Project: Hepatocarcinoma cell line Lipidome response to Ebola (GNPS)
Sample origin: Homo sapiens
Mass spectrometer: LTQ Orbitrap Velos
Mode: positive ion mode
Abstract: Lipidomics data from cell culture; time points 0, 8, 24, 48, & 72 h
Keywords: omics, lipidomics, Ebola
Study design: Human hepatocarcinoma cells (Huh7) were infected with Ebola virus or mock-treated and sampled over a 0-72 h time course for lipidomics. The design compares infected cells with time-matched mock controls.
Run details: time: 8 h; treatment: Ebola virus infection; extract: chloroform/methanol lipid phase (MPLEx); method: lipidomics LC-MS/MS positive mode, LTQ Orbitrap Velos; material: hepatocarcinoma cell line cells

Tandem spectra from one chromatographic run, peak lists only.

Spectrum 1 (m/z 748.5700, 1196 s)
Dominant (over 50%): m/z 184.0859 / 624.6199
Intermediate (10 to 50%): m/z 185.0806 / 364.3023 / 385.3266 / 623.6257 / 730.6663
Minor (up to 10%): m/z 186.1089 / 266.3299 / 601.6316 / 602.6892 / 729.7598

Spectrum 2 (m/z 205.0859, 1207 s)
Dominant (over 50%): m/z 148.9931
Intermediate (10 to 50%): m/z 163.1500 / 187.0498
Minor (up to 10%): m/z 123.1598 / 145.1352 / 158.9957 / 161.1732 / 164.0553 / 169.9017 / 175.2068 / 186.1526 / 187.8323

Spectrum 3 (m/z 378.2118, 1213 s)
Dominant (over 50%): m/z 360.2523 / 361.2502
Intermediate (10 to 50%): m/z 85.0465 / 99.1381 / 101.1375 / 111.1172 / 113.0787 / 115.0406 / 141.0527 / 155.1977 / 157.1412 / 248.2148 / 318.1611 / 343.2987 / 359.4156
Minor (up to 10%): m/z 109.0554 / 125.1102 / 131.0870 / 137.1335 / 139.1311 / 148.9894 / 164.1928 / 176.9619 / 195.2250 / 231.2438 / 266.2617 / 287.2480 / 289.2745 / 290.3268 / 293.3511 / 295.2631 / 308.3633 / 311.2964 / 320.3353 / 334.2204 / 363.1474

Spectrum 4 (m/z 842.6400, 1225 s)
Dominant (over 50%): m/z 657.5817
Intermediate (10 to 50%): m/z 528.3481 / 698.4803 / 757.5599
Minor (up to 10%): m/z 92.0787 / 109.9107 / 117.0825 / 121.1007 / 135.1175 / 146.9821 / 167.1177 / 184.0740 / 218.7470 / 247.7371 / 277.0822 / 327.7399 / 341.2996 / 478.3315 / 574.4837 / 592.6904 / 659.4602 / 672.3181 / 783.5363

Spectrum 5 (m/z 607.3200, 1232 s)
Dominant (over 50%): m/z 279.1152 / 280.1185 / 607.3234
Intermediate (10 to 50%): m/z 223.0525 / 224.0558 / 241.0630 / 281.1211 / 297.1259 / 298.1292 / 336.1813 / 343.0868 / 344.0901 / 494.1951 / 550.2585
Minor (up to 10%): m/z 147.1173 / 215.0839 / 225.0709 / 226.0714 / 242.0668 / 299.1316 / 335.1779 / 337.1845 / 345.0913 / 353.1885 / 354.1913 / 361.0973 / 362.1004 / 399.1501 / 400.1528 / 417.1589 / 418.1632 / 437.1308 / 438.1318 / 493.1888 / 495.1971 / 551.2619

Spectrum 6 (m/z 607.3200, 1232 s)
Dominant (over 50%): m/z 279.1659 / 280.1329 / 494.2459 / 550.3224
Intermediate (10 to 50%): m/z 223.0900 / 224.0498 / 241.1063 / 242.0819 / 281.1336 / 297.1592 / 298.1519 / 335.2333 / 336.2308 / 343.1241 / 344.1084 / 353.2299 / 354.2256 / 399.1817 / 400.2074 / 438.1830 / 493.2306 / 495.2380 / 549.3367 / 551.3132
Minor (up to 10%): m/z 159.0958 / 160.1937 / 225.0809 / 272.2760 / 299.1280 / 337.2002 / 361.1683 / 362.1589 / 430.3626 / 437.1698 / 439.2081 / 486.3619

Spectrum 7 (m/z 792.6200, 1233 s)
Dominant (over 50%): m/z 651.5353
Intermediate (10 to 50%): m/z 184.0738 / 363.2907 / 478.3305 / 504.3460 / 528.3459
Minor (up to 10%): m/z 91.0543 / 93.0699 / 95.0855 / 107.0853 / 109.1012 / 119.0858 / 120.9665 / 121.1012 / 133.1016 / 135.1171 / 164.0085 / 203.1800 / 205.1953 / 265.2533 / 271.2430 / 339.2900 / 356.2949 / 387.2905 / 479.3330 / 505.3497 / 506.3569 / 529.3481 / 551.5039 / 552.5104 / 627.5346 / 628.5403 / 640.2716 / 650.5198 / 748.5012 / 772.5158

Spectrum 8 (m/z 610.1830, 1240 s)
Dominant (over 50%): m/z 355.0708
Intermediate (10 to 50%): m/z 149.0452 / 221.0849 / 239.0955 / 281.0518 / 285.0103 / 299.0624 / 400.9856 / 415.0377
Minor (up to 10%): m/z 147.0660 / 167.0559 / 225.0435 / 266.9996 / 326.9667 / 339.0396 / 341.0182 / 344.9773 / 373.0811 / 418.9960 / 489.0565

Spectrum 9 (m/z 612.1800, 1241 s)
Dominant (over 50%): m/z 221.0849 / 355.0710 / 356.0715 / 357.0687
Intermediate (10 to 50%): m/z 149.0452 / 222.0855 / 223.0814 / 239.0956 / 266.9999 / 268.9969 / 281.0518 / 282.0523 / 283.0490 / 285.0103 / 286.0104 / 287.0075 / 299.0626 / 300.0629 / 301.0600 / 400.9858 / 401.9857 / 402.9836 / 417.0359
Minor (up to 10%): m/z 147.0660 / 150.0442 / 151.0421 / 167.0558 / 225.0434 / 240.0960 / 241.0921 / 268.0001 / 344.9783 / 415.0377 / 416.0374 / 419.9981 / 420.9942

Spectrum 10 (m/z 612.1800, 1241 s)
Dominant (over 50%): m/z 355.1183 / 356.1199 / 357.0709
Minor (up to 10%): m/z 221.1117 / 222.0791 / 223.1057 / 267.0058 / 268.0121 / 269.0018 / 281.0705 / 282.0889 / 283.1183 / 284.9932 / 299.1170 / 301.0275 / 371.0979 / 372.0934 / 373.1039 / 417.1405 / 491.0580 / 578.1713 / 579.1589 / 594.2828 / 595.1949

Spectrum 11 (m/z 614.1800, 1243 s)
Dominant (over 50%): m/z 357.0688 / 358.0687 / 359.0665
Intermediate (10 to 50%): m/z 149.0453 / 151.0418 / 221.0849 / 222.0852 / 223.0816 / 239.0958 / 241.0922 / 268.9969 / 281.0518 / 282.0525 / 283.0490 / 285.0103 / 286.0105 / 287.0076 / 288.0074 / 299.0623 / 301.0600 / 355.0711 / 356.0716 / 402.9834 / 403.9829 / 404.9814
Minor (up to 10%): m/z 150.0443 / 224.0826 / 240.0966 / 266.9999 / 284.0491 / 289.0050 / 300.0628 / 302.0608 / 346.9738 / 417.0350 / 419.0321

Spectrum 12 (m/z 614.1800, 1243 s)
Dominant (over 50%): m/z 357.1065 / 358.0877 / 359.0957
Intermediate (10 to 50%): m/z 355.1290 / 356.1180 / 581.2064
Minor (up to 10%): m/z 221.1586 / 222.1781 / 223.1325 / 224.1356 / 269.1124 / 281.0847 / 282.0821 / 283.1463 / 284.1639 / 285.1399 / 301.0324 / 371.1132 / 372.1566 / 373.0963 / 374.1926 / 375.1850 / 417.1247 / 493.1018 / 580.2562 / 596.1465 / 597.2092

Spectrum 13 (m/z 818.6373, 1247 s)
Dominant (over 50%): m/z 760.6781
Intermediate (10 to 50%): m/z 633.6315 / 677.5320
Minor (up to 10%): m/z 184.1573 / 476.4063 / 504.5621 / 506.6777 / 552.5454 / 775.5997 / 780.5317 / 782.8469 / 783.7272 / 810.0660

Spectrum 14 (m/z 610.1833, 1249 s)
Dominant (over 50%): m/z 355.0707
Intermediate (10 to 50%): m/z 149.0452 / 221.0847 / 281.0515 / 285.0101 / 299.0623 / 400.9854 / 415.0374
Minor (up to 10%): m/z 147.0660 / 167.0557 / 225.0434 / 239.0954 / 266.9996 / 326.9665 / 344.9771 / 359.0287 / 373.0811 / 418.9959 / 489.0562

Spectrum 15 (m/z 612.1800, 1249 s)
Dominant (over 50%): m/z 355.0707 / 357.0683
Intermediate (10 to 50%): m/z 149.0451 / 221.0846 / 222.0856 / 223.0815 / 239.0954 / 281.0515 / 283.0490 / 285.0101 / 287.0071 / 299.0623 / 301.0593 / 356.0710 / 402.9830 / 417.0357
Minor (up to 10%): m/z 147.0660 / 150.0440 / 151.0417 / 167.0558 / 225.0428 / 240.0954 / 241.0925 / 266.9993 / 267.9993 / 268.9965 / 282.0518 / 286.0104 / 300.0632 / 346.9762 / 400.9854 / 401.9847 / 415.0364 / 416.0364 / 420.9940 / 491.0544

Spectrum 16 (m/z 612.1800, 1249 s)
Dominant (over 50%): m/z 355.1176 / 357.0951
Intermediate (10 to 50%): m/z 356.1419
Minor (up to 10%): m/z 221.0690 / 222.1192 / 223.1773 / 267.0820 / 269.0909 / 281.0285 / 282.1375 / 283.0984 / 299.2018 / 301.0822 / 371.2129 / 372.1517 / 373.1474 / 417.1009 / 491.1234 / 579.2385 / 595.1003

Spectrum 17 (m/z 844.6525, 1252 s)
Dominant (over 50%): m/z 786.7142
Intermediate (10 to 50%): m/z 659.7622 / 703.7214 / 784.7712 / 785.6578
Minor (up to 10%): m/z 449.4839 / 478.3713 / 504.3859 / 505.6829 / 526.2509 / 573.5518 / 588.5045 / 641.6231 / 657.7637 / 658.6148 / 661.5490 / 662.5135 / 743.7364 / 770.5628 / 781.6768 / 782.7587 / 783.9123 / 787.6119 / 798.8261 / 808.7663 / 809.8325 / 814.9982 / 826.7338 / 827.7064 / 833.0185 / 835.5872

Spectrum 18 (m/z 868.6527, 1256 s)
Dominant (over 50%): m/z 810.7501
Intermediate (10 to 50%): m/z 683.7408 / 808.7272
Minor (up to 10%): m/z 266.0582 / 504.4106 / 526.4080 / 586.4423 / 603.7299 / 783.7387 / 809.7792 / 811.4162 / 819.6270 / 832.6972 / 850.7825

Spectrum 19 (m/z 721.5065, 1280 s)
Dominant (over 50%): m/z 580.7416 / 661.5433 / 703.2474
Intermediate (10 to 50%): m/z 184.0913 / 274.1647 / 278.9376 / 283.1643 / 284.3264 / 323.3602 / 328.1266 / 365.0040 / 391.1785 / 409.4136 / 417.3323 / 442.4759 / 455.3569 / 477.2741 / 479.4399 / 489.3329 / 492.5474 / 526.3032 / 530.5928 / 536.6703 / 577.7509 / 579.7907 / 591.5042 / 596.4855 / 597.6580 / 603.3724 / 631.5794 / 647.5046 / 663.7784 / 665.5998 / 675.5787 / 676.5901 / 704.5241

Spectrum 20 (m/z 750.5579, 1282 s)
Dominant (over 50%): m/z 184.0948
Intermediate (10 to 50%): m/z 185.1843 / 625.6133 / 626.6313 / 651.6898 / 663.6630
Minor (up to 10%): m/z 186.0890 / 364.3173 / 389.9419 / 404.4554 / 479.5368 / 492.7388 / 506.5149 / 603.7433 / 620.5613 / 649.6856 / 652.6850 / 664.6661 / 689.4822 / 692.9489 / 706.6491 / 732.6168 / 733.7502

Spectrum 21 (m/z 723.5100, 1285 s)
Dominant (over 50%): m/z 599.6151 / 663.5571 / 664.5648 / 705.6351
Intermediate (10 to 50%): m/z 598.7116 / 608.5721 / 625.6570 / 665.5405 / 704.7288 / 706.6664
Minor (up to 10%): m/z 184.1704 / 193.1609 / 309.2479 / 335.2036 / 415.4306 / 423.3671 / 433.3317 / 435.3298 / 477.3723 / 479.4299 / 483.3569 / 493.3677 / 503.2994 / 522.4615 / 538.3503 / 577.6960 / 580.5894 / 593.4490 / 597.4818 / 607.4509 / 619.6629 / 635.5833 / 649.5082 / 677.2819 / 679.3253 / 687.5401

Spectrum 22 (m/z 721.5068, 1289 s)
Dominant (over 50%): m/z 184.0736
Intermediate (10 to 50%): m/z 185.0769 / 186.0773
Minor (up to 10%): m/z 128.9031 / 171.0309 / 190.8900 / 247.2915 / 304.0030 / 402.7234 / 420.8448 / 428.1961 / 495.2104 / 620.0680 / 651.2544

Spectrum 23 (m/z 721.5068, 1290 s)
Dominant (over 50%): m/z 184.1499 / 580.7212 / 703.5546
Intermediate (10 to 50%): m/z 185.1129 / 186.1111 / 269.2825 / 283.2796 / 405.3069 / 479.5270 / 493.3287 / 501.3753 / 531.4423 / 574.8708 / 575.6237 / 579.6429 / 591.4916 / 597.7524 / 621.2879 / 633.3830 / 660.6247 / 661.5630 / 663.4910 / 704.7403
Minor (up to 10%): m/z 281.2723 / 309.2514 / 433.2614 / 461.4339 / 477.7824 / 504.5207 / 533.3563 / 549.7918 / 563.4481 / 578.5941 / 630.0178 / 685.4686 / 699.6306

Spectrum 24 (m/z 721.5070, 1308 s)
Dominant (over 50%): m/z 184.0646
Minor (up to 10%): m/z 185.1341 / 255.2951 / 359.2854 / 387.2223 / 405.3506 / 465.3819 / 479.4484 / 483.4027 / 491.3947 / 521.4655 / 523.5169 / 533.4810 / 549.4448 / 551.3578 / 566.7036 / 574.5285 / 575.5338 / 580.7336 / 589.5787 / 591.4401 / 598.5851 / 601.6418 / 607.3561 / 619.6279 / 633.6383 / 645.5229 / 661.5302 / 663.5551 / 665.6525 / 677.5746 / 685.5777 / 686.4546 / 702.6832 / 703.6333 / 704.6622

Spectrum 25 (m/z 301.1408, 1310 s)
Dominant (over 50%): m/z 283.1703
Intermediate (10 to 50%): m/z 122.9955 / 127.1173 / 171.1397 / 181.0550 / 227.1866 / 240.1963 / 241.0626 / 245.1815 / 255.1966 / 259.1805 / 273.2688 / 284.2493
Minor (up to 10%): m/z 113.1479 / 121.0911 / 125.0853 / 137.0627 / 155.1870 / 156.1789 / 161.1663 / 167.1868 / 168.0813 / 173.0154 / 180.1970 / 183.1353 / 185.2075 / 189.0524 / 193.2194 / 195.2209 / 197.1877 / 209.1937 / 225.0850 / 231.0085 / 244.3029 / 265.2530 / 274.9654

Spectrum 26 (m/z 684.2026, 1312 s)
Dominant (over 50%): m/z 341.0186 / 355.0710 / 359.0293
Intermediate (10 to 50%): m/z 149.0453 / 221.0849 / 225.0436 / 239.0955 / 281.0518 / 285.0103 / 299.0624 / 400.9856 / 429.0894
Minor (up to 10%): m/z 147.0660 / 167.0558 / 207.0329 / 209.0117 / 223.0641 / 266.9996 / 295.1040 / 324.9868 / 326.9668 / 342.9975 / 344.9781 / 415.0370 / 418.9962 / 475.0042 / 489.0560

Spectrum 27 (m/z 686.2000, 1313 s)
Dominant (over 50%): m/z 149.0451 / 221.0847 / 225.0435 / 341.0183 / 342.0188 / 343.0163 / 355.0708 / 357.0681 / 359.0291 / 360.0297 / 361.0269 / 431.0879
Intermediate (10 to 50%): m/z 147.0660 / 167.0559 / 222.0851 / 223.0799 / 226.0437 / 227.0398 / 239.0956 / 266.9997 / 281.0516 / 283.0486 / 285.0101 / 286.0103 / 287.0076 / 299.0624 / 301.0591 / 356.0715 / 400.9847 / 401.9861 / 402.9835 / 429.0892 / 430.0907 / 477.0016
Minor (up to 10%): m/z 207.0330 / 282.0518

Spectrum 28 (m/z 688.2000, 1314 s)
Dominant (over 50%): m/z 149.0452 / 343.0163 / 357.0682 / 361.0268
Intermediate (10 to 50%): m/z 147.0657 / 151.0417 / 221.0846 / 222.0853 / 223.0810 / 225.0440 / 226.0440 / 227.0398 / 239.0958 / 241.0923 / 282.0524 / 283.0493 / 285.0106 / 286.0099 / 287.0074 / 301.0593 / 341.0183 / 342.0190 / 344.0162 / 345.0146 / 355.0707 / 356.0711 / 358.0683 / 359.0321 / 360.0296 / 362.0273 / 363.0247 / 402.9836 / 403.9839 / 431.0874 / 432.0873 / 433.0861

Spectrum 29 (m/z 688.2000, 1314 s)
Dominant (over 50%): m/z 431.1609 / 432.1301 / 433.1174
Intermediate (10 to 50%): m/z 343.0453 / 357.1307 / 358.1239 / 429.1488 / 430.1916
Minor (up to 10%): m/z 221.1743 / 222.1046 / 223.2037 / 269.0396 / 281.0815 / 282.1472 / 283.1652 / 297.1921 / 299.1800 / 341.0420 / 342.0676 / 344.0822 / 345.0547 / 355.1074 / 356.0977 / 359.0902 / 360.1754 / 361.0219 / 362.0756 / 363.0810 / 446.1477 / 447.1794 / 448.1781 / 449.1551 / 655.2591 / 669.8823 / 670.8488 / 671.4986

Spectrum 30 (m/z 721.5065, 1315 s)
Dominant (over 50%): m/z 184.0736
Minor (up to 10%): m/z 91.1282 / 158.8563 / 185.0777 / 248.8647 / 302.3101 / 479.2706 / 486.4850 / 548.6989 / 590.2458 / 630.2392 / 658.8298 / 663.5000 / 698.6993
